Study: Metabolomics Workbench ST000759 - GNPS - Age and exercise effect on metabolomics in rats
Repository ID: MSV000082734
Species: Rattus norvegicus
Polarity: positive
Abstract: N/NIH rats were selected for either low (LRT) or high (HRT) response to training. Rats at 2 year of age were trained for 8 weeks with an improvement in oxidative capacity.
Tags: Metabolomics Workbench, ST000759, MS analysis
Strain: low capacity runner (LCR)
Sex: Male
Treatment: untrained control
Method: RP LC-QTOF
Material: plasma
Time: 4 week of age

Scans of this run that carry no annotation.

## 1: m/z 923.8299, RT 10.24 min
Peak m/z  Intensity
293.2264  469
311.2371  869
312.2411  504
313.2740  600
339.2897  657
575.5031  1137
576.5061  1874
577.5179  7573
578.5211  10000
601.5190  830
602.5228  1511
603.5346  1836
604.5378  3207
622.4915  630
623.5031  2088
624.5066  4014
626.5225  1012
649.5191  1931
650.5222  4450
888.7497  455
906.7640  5210
920.8412  460

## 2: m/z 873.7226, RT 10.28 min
Peak m/z  Intensity
203.1796  466
269.2260  576
287.2375  858
288.2404  495
313.2745  1293
314.2777  742
549.4874  594
550.4913  1038
551.5038  6150
552.5078  10000
573.4877  1080
574.4919  2104
575.5039  749
576.5070  1479
577.5187  2439
578.5232  4235
599.5046  3490
600.5078  7869
602.5215  412
604.5388  439
838.7383  653
856.7472  4559

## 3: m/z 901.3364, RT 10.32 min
Peak m/z  Intensity
287.2356  713
313.2759  723
340.2943  804
576.5021  1027
577.5163  4340
578.5237  9675
579.5273  10000
580.5319  864
596.8565  2892
597.8646  1776
599.4991  1209
600.5116  1434
601.5179  8844
602.5195  1917
603.5338  4523
604.5350  1022
612.8885  1997
613.8941  1118
626.5278  2457
627.5246  3898
883.7722  4187
884.7794  646

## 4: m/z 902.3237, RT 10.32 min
Peak m/z  Intensity
576.5088  422
577.5137  671
578.5205  1367
579.5255  2537
580.5289  2007
596.8542  436
597.8625  5411
598.8683  482
600.5014  455
601.5150  1971
602.5206  4170
603.5295  1540
604.5371  2124
605.5344  323
606.5439  248
613.8915  2047
614.8872  327
627.5248  580
628.5272  835
884.7690  1561
885.7866  255
902.3271  10000

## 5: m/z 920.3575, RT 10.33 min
Peak m/z  Intensity
88.1127  151
613.8922  1268
614.8954  3398
615.8984  4104
616.9027  163
920.3584  10000

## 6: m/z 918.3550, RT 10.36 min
Peak m/z  Intensity
612.8868  2644
613.8915  10000
614.9000  2583
915.4192  207
918.3516  9648

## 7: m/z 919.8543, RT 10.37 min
Peak m/z  Intensity
88.1134  1537
612.8893  331
613.8910  5352
614.8955  10000
615.8964  691
919.8521  7798

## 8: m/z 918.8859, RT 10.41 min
Peak m/z  Intensity
264.2683  220
612.8855  916
613.8915  10000
614.6237  266
614.8972  1497

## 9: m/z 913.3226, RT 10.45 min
Peak m/z  Intensity
589.5273  75
591.5370  587
592.5424  152
599.5114  57
601.5221  102
603.5369  172
607.8560  270
608.8620  2148
609.8691  2649
610.8723  2189
611.8807  1593
612.8848  941
613.5185  165
613.8898  317
614.6263  85
625.5220  188
627.5412  66
639.5427  70
894.8676  251
895.7767  105
896.7806  67
913.3237  10000

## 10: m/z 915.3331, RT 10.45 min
Peak m/z  Intensity
609.8692  328
610.8740  3447
611.8812  3540
612.8873  2194
613.8925  802
614.8961  114
915.3360  10000

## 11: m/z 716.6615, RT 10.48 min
Peak m/z  Intensity
147.1170  234
161.1329  271
369.3525  4919
370.3564  10000
371.3594  5967
699.5967  408

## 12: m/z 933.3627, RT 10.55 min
Peak m/z  Intensity
100.1135  197
264.2658  247
603.5384  187
612.8869  1443
613.8778  314
613.9034  652
627.5390  159
628.6407  318
628.9149  3750
629.9166  2195
931.7751  967
933.3754  10000

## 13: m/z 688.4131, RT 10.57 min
Peak m/z  Intensity
88.1109  213
89.0612  858
102.1291  345
133.0847  1443
133.0923  262
175.1439  301
177.1064  897
203.1809  648
367.3409  654
369.3488  10000
397.2155  1020
397.2479  1359
415.2261  927
483.3749  1000
503.3125  8090
653.4435  291
671.4976  3557
686.2925  298

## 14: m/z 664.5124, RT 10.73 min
Peak m/z  Intensity
88.1154  965
102.1298  1284
369.3542  10000
377.2549  509
495.2693  1459
496.2654  2358
535.2960  560
552.3087  995
552.3586  569
563.3976  2488
577.4036  581
577.4287  2907
608.3685  646
608.3967  2636
629.5286  2959
629.5495  1770
647.4345  1487
647.4547  667
647.5297  769
647.5668  1488
647.6682  770
664.5217  3170

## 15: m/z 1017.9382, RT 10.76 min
Peak m/z  Intensity
102.1273  153
135.1182  81
147.1161  82
243.2135  65
367.3362  65
369.3515  2551
412.3810  74
649.5890  196
671.5789  88
672.6080  131
695.6003  89
729.6461  139
737.6910  306
883.7795  422
898.8829  138
898.9242  81
918.8949  74
921.7859  123
935.7990  343
959.8027  393
1000.7941  85
1017.9366  10000

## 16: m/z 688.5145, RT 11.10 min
Peak m/z  Intensity
89.0614  136
133.0861  266
175.0997  58
177.1136  180
203.1736  64
221.1332  97
227.1284  70
265.1711  79
309.1953  97
319.2598  112
367.3414  82
369.3524  1415
371.2166  63
397.2265  97
415.2382  110
483.3724  143
503.3073  1245
647.6089  64
653.4512  154
671.4147  65
671.4951  344
688.5240  10000

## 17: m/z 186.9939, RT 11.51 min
Peak m/z  Intensity
67.0750  303
98.9742  215
104.9931  10000
105.0303  221
113.9388  296
123.0829  274
127.0844  487
127.1299  487
127.9545  3472
144.9464  260
145.0960  2080
169.0898  762
169.9671  5127
186.9947  6748

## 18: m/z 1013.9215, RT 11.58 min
Peak m/z  Intensity
184.0669  90
425.3927  214
599.5091  73
600.4998  145
627.5388  148
628.5214  149
691.6342  78
691.6542  477
692.6651  1394
740.6544  403
891.6768  111
893.6546  89
928.7763  135
928.8631  90
953.7446  137
953.7904  229
955.8640  218
960.7155  184
978.7227  93
996.7303  94
996.9028  351
1013.9265  10000

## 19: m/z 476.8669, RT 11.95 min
Peak m/z  Intensity
86.1003  1083
88.1162  3835
347.9843  8706
398.8330  2331
416.8823  9531
417.0350  9531
458.8693  10000
458.9017  5000
476.8631  7647

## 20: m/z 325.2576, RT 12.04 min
Peak m/z  Intensity
84.0818  360
88.1131  10000
102.1297  468
139.0148  273
180.1725  338
196.1458  423
208.1704  843
209.0766  306
223.1076  903
224.1061  316
224.1728  302
238.1545  1570
242.1154  251
242.1495  360
242.1864  1630
264.9537  475
264.9916  1196
265.0337  361
265.0735  229
307.1703  318
308.2574  318
325.2619  5283

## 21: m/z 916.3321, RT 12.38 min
Peak m/z  Intensity
610.8719  261
611.8788  3428
612.8857  3179
613.8889  1154
614.9019  72
821.4796  88
916.3408  10000

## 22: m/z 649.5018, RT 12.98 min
Peak m/z  Intensity
88.1131  1318
562.4021  10000

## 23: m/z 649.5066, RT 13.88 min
Peak m/z  Intensity
88.1131  1503
562.4025  10000

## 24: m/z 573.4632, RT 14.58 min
Peak m/z  Intensity
59.0626  1445
88.1130  153
356.2913  84
413.2662  211
415.2719  348
453.1764  95
453.1890  95
455.2271  159
488.2471  131
513.1382  67
513.1622  101
513.1865  168
513.2070  101
513.2441  370
538.3272  69
538.5073  69
573.4619  10000

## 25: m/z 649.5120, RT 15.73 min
Peak m/z  Intensity
88.1129  1546
562.4027  10000

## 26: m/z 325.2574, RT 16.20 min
Peak m/z  Intensity
84.0823  356
88.1131  10000
102.1301  372
127.0850  288
180.1739  439
181.0584  220
196.1437  629
205.0133  234
208.1716  796
220.9718  213
222.9789  213
223.1080  397
224.1060  398
238.1561  1450
242.1839  1065
264.9884  1313
265.0261  366
265.0682  615
266.1851  267
283.1837  241
308.2587  430

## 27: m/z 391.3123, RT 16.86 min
Peak m/z  Intensity
71.0872  314
113.1329  240
149.0233  10000
167.0340  1268
261.1493  225
279.1598  751

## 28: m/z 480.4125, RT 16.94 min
Peak m/z  Intensity
88.1130  10000
89.1158  4238
90.1197  405

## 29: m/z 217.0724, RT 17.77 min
Peak m/z  Intensity
54.9879  630
88.1230  248
98.9758  10000
111.0434  355
115.9594  284
135.0029  477
155.0688  493
156.9315  294
156.9772  220
157.0172  6059
157.0489  257
157.1335  496
158.0122  276
158.9971  222
173.0797  463
175.9850  233
217.0726  410

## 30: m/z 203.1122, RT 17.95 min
Peak m/z  Intensity
82.9987  9800
101.0086  7461
102.1293  254
111.0033  671
119.0166  386
143.0176  780
143.0554  10000
161.0658  449
161.0950  219
186.1186  375
203.1116  2554

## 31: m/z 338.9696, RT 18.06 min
Peak m/z  Intensity
98.9762  4041
102.1319  853
158.9024  402
158.9983  5190
159.0321  2520
172.9480  296
174.9409  2134
180.9772  1237
216.9850  1948
218.9240  1832
218.9558  1110
219.0151  2305
219.0537  2527
219.0829  555
234.9936  288
256.1625  751
256.9668  7173
278.9215  658
279.0725  1975
279.1090  1097
279.1585  564
338.9673  10000

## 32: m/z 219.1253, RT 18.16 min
Peak m/z  Intensity
54.9883  617
98.9763  10000
158.9969  1035
159.0328  3916

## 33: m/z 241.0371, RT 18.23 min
Peak m/z  Intensity
98.9764  1075
127.0863  248
128.0859  297
154.9046  242
163.0221  281
180.9786  10000
181.0119  529
181.0533  261
181.0886  254
199.1046  222
223.1104  219
224.1451  220

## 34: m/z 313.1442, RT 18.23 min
Peak m/z  Intensity
65.0385  209
91.0551  8774
149.0232  10000
205.0845  2610
239.0637  526
253.0467  226
270.9228  301
296.2122  245
313.1450  6118

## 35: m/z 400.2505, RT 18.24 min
Peak m/z  Intensity
74.0979  226
88.0753  367
88.1131  10000
100.1143  470
219.9231  448
256.9644  1372
257.9665  988
279.9372  421
295.9512  308
317.1647  398
338.9638  1266
339.9729  3950
340.0523  289
400.2491  4678

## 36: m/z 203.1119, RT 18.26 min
Peak m/z  Intensity
82.9990  10000
83.0338  203
101.0095  6724
101.9479  295
102.0937  246
102.1249  352
111.0036  235
141.0814  289
143.0173  1065
143.0344  258
143.0546  8428
161.0660  468
161.0970  388
203.1120  4541

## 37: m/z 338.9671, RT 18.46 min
Peak m/z  Intensity
98.9755  2852
154.9325  378
158.9955  4690
159.0328  2186
172.9807  285
174.9370  659
174.9756  344
180.9772  602
198.9623  367
214.9516  403
216.9845  798
218.9257  492
219.0153  1732
219.0544  1818
219.0907  919
256.9658  5825
256.9955  278
257.0036  405
278.9759  434
279.0629  1364
279.1083  398
338.9666  10000

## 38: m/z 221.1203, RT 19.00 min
Peak m/z  Intensity
62.9840  1731
82.9985  3972
98.9761  6230
99.9801  1454
100.9745  10000
101.0097  2810
102.9686  1418
137.0551  524
137.0717  524
137.0887  524
143.0179  2206
143.0554  6421
160.9900  1064
161.0043  1489
161.0345  5322
161.0586  781
161.0967  2341
179.0468  598
193.1574  854
203.0763  3108
203.1140  3506
221.1203  8398
